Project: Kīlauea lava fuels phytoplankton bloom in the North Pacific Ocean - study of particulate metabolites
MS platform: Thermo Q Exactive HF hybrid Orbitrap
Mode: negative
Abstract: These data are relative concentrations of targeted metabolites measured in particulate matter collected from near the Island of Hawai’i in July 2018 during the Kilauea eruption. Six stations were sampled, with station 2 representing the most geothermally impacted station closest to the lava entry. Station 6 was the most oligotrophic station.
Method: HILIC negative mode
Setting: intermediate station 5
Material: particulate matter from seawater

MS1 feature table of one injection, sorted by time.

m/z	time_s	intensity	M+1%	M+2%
111.019	1144	7.7e4	-	-
64.000	1144	7.2e4	-	-
132.056	1145	2.9e5	-	-
120.056	1145	1.4e5	-	-
163.062	1145	1.3e5	-	-
122.035	1145	1.3e5	-	-
112.985	1145	6.9e4	-	-
227.753	1146	1.3e5	-	-
61.009	1146	1.2e5	-	-
211.282	1146	8.7e4	-	-
271.901	1146	8.2e4	-	-
131.035	1147	2.3e5	-	-
130.040	1147	1.9e5	-	-
157.051	1147	1.8e5	-	-
171.067	1147	1.5e5	-	-
105.045	1147	1.4e5	-	-
118.040	1147	1.4e5	-	-
133.051	1147	1.0e5	-	-
98.024	1147	8.7e4	-	-
240.871	1147	8.0e4	-	-
75.008	1148	1.7e5	-	-
270.066	1148	8.1e4	-	-
162.976	1149	9.7e4	-	-
129.055	1149	7.4e4	-	-
228.070	1149	6.6e4	-	-
98.966	1150	9.7e4	-	-
61.010	1150	8.5e4	-	-
114.935	1151	3.5e5	-	-
109.040	1152	3.3e5	-	-
61.027	1152	2.2e5	-	-
68.013	1152	1.4e5	-	-
60.975	1152	1.4e5	-	-
199.170	1152	8.8e4	-	-
234.947	1153	8.7e4	-	-
218.970	1153	7.7e4	-	-
230.955	1153	5.7e4	-	-
103.039	1156	6.0e4	-	-
61.017	1157	3.1e5	-	-
134.960	1157	9.8e4	-	-
222.930	1158	1.8e5	-	-
